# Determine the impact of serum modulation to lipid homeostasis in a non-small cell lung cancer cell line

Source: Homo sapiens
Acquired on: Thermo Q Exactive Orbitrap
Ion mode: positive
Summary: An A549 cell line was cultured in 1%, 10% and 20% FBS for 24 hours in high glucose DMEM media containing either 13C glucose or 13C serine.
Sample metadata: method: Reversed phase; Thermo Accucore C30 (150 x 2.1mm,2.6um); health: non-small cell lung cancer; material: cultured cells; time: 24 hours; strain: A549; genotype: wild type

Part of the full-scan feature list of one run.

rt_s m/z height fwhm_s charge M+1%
1784 357.146 1.2e5 570 - -
1785 602.589 1.8e5 479 - -
1787 236.113 6.5e5 888 - -
1790 752.727 2.9e5 9 1 58
1790 369.351 2.3e5 9 1 30
1790 756.740 1.5e5 8 1 56
1796 225.043 6.1e5 878 - -
1796 844.224 1.9e5 457 - -
1797 467.428 2.0e5 858 - -
1800 379.237 6.6e5 813 - -
1804 594.160 2.4e5 534 - -
1804 1036.261 1.4e5 296 - -
1807 575.560 1.1e5 317 - -
1809 630.621 1.5e5 432 1 48
1809 628.194 5.8e5 968 - -
1809 481.156 1.4e5 92 - -
1810 373.098 1.7e5 809 - -
1813 498.363 3.0e5 985 - -
1814 310.143 1.7e5 565 - -
1815 993.065 1.5e5 268 - -
1817 934.988 1.3e5 192 - -
1819 299.200 2.1e5 522 - -
1819 287.079 2.0e5 530 - -
1820 1250.301 1.2e5 193 - -
1825 341.304 1.2e5 488 - -
1832 965.034 1.3e5 301 - -
1837 283.121 2.0e5 662 - -
1837 283.169 1.1e5 485 - -
1838 341.108 1.0e6 911 1 6
1838 547.531 1.2e5 415 - -
1839 285.100 2.6e5 602 - -
1839 688.198 1.3e5 148 - -
1839 250.086 2.6e5 816 - -
1840 209.081 1.8e5 774 - -
1840 289.058 1.3e5 268 - -
1840 313.179 1.2e5 540 - -
1840 419.315 1.1e5 419 - -
1841 780.852 1.2e5 40 - -
1842 271.205 1.6e5 477 - -
1843 338.217 1.7e5 939 - -
1844 1021.097 1.5e5 317 - -
1847 500.379 6.2e5 982 - -
1847 299.061 5.2e5 896 - -
1847 464.212 4.6e5 970 - -
1847 269.189 1.5e5 429 - -
1847 324.201 2.1e5 929 - -
1847 315.195 2.0e5 561 - -
1850 716.199 1.9e5 499 - -
1851 371.326 1.7e5 505 - -
1852 406.138 1.8e5 898 - -
1854 343.295 1.9e5 544 - -
1854 780.758 1.7e5 10 - -
1854 964.022 1.2e5 231 - -
1855 369.351 1.4e5 10 - -
1856 782.765 1.3e5 10 - -
1857 588.353 1.1e5 415 - -
1858 443.340 1.1e5 595 - -
1859 780.211 1.9e5 494 - -
1864 1019.081 1.3e5 317 - -
1866 937.003 1.2e5 250 - -
1866 223.063 9.6e5 907 - -
1866 1049.127 1.3e5 250 - -
1870 972.249 1.6e5 471 - -
1870 604.348 1.3e5 356 - -
1871 329.211 1.3e5 551 - -
1871 512.494 1.2e5 155 - -
1879 415.127 2.7e5 900 - -
1880 417.729 2.0e5 533 - -
1880 235.119 1.8e5 530 - -
1883 630.331 1.9e5 95 - -
1884 512.416 1.2e5 603 - -
1885 1047.113 1.2e5 236 - -
1890 344.225 1.4e5 269 - -
1891 963.019 1.5e5 267 - -
1891 908.234 1.4e5 342 - -
1891 992.054 1.2e5 270 - -
1895 454.337 1.5e5 472 - -
1899 271.169 4.2e5 835 - -
1901 483.459 2.7e5 382 - -
1902 371.162 1.4e5 579 - -
1910 523.452 1.8e5 445 - -
1912 342.107 1.8e5 806 - -
1912 567.555 1.4e5 296 - -
1914 652.187 1.7e5 465 - -
1917 279.159 3.0e5 618 - -
1917 266.159 2.7e5 929 - -
1919 588.316 1.1e5 559 - -
1919 477.464 1.2e5 252 - -
1923 355.069 5.9e5 971 - -
1923 281.051 2.2e5 556 - -
1925 511.490 3.2e5 370 - -
1926 322.174 1.4e5 268 - -
1928 372.100 2.2e5 897 - -
1928 630.191 1.9e5 472 - -
1929 445.120 2.4e5 907 - -
1930 227.022 1.6e5 446 - -
1931 442.337 4.4e5 981 - -
1938 465.448 1.2e5 343 - -
1940 269.069 1.2e5 428 - -
1942 298.081 1.4e5 424 - -
1944 555.536 1.4e5 531 - -
1947 712.337 1.5e5 522 - -
1947 393.194 9.3e5 971 - -
1948 554.176 7.4e5 974 - -
1949 267.171 2.0e5 944 - -
1951 630.331 1.6e5 139 - -
1962 539.522 2.1e5 336 1 26
1963 538.145 1.3e5 554 - -
1963 224.063 1.4e5 543 - -
1968 338.180 1.9e5 934 - -
1970 389.111 3.7e5 897 - -
1972 371.101 9.7e5 935 - -
1972 358.367 1.1e5 581 - -
1981 698.358 1.1e5 581 - -
1983 556.441 1.2e5 508 - -
1989 493.480 1.2e5 307 - -
1991 332.119 1.7e5 575 - -
1995 559.425 2.1e5 974 - -
1996 551.483 2.4e5 489 - -
2000 888.443 1.2e5 401 - -
2009 579.514 1.7e5 369 - -
2009 388.393 1.5e5 882 - -
2011 552.274 1.3e5 166 - -
2017 436.217 3.1e5 982 - -
2021 348.201 1.2e5 614 - -
2022 586.270 7.1e5 978 1 28
2022 338.144 1.6e5 929 - -
2034 1015.180 1.2e5 116 - -
2035 368.424 3.6e5 346 - -
2037 360.323 3.8e5 222 - -
2046 203.052 1.7e5 54 - -
2046 1079.192 1.1e5 92 - -
2046 254.161 2.9e5 161 - -
2047 685.435 1.2e5 81 - -
2053 337.074 2.5e5 96 - -
2058 384.193 1.6e5 92 - -
2060 241.101 4.2e5 66 - -
2061 277.061 1.2e5 59 - -
2063 262.091 1.9e5 61 - -
2067 240.109 7.9e5 67 - -
2067 299.043 2.3e5 61 - -
2067 284.073 1.7e5 62 - -
2069 393.297 1.8e5 67 1 26
2071 271.115 1.8e5 77 - -
2077 277.082 3.9e5 50 - -
2077 351.057 1.3e5 43 - -
2077 343.208 1.2e5 47 - -
2078 419.044 1.5e5 40 - -
2078 645.272 3.3e5 61 1 28
2078 411.093 2.5e5 68 - -
2078 485.112 1.3e5 48 - -
2078 299.065 1.2e5 36 - -
2079 365.105 7.3e5 55 1 13
2081 216.922 1.7e5 49 - -
2081 389.250 1.4e5 40 - -
2081 341.099 5.5e5 48 - -
2081 519.241 1.6e5 50 - -
2081 217.104 1.5e5 57 - -
2083 591.224 1.6e5 40 - -
2084 398.150 2.2e5 74 - -
2084 420.884 1.4e5 35 - -
2087 427.067 1.5e5 24 - -
2088 294.938 1.3e5 24 - -
2089 226.951 6.6e5 31 - -
2089 430.913 2.7e5 22 - -
2090 362.926 2.1e5 26 - -
2091 575.256 2.5e5 48 - -
2091 413.120 2.3e5 52 - -
2091 258.110 2.5e5 6 - -
2091 498.901 1.7e5 23 - -
2132 214.144 2.7e5 8 1 11
2137 220.039 1.3e5 3 - -
2156 220.039 1.5e5 3 - -
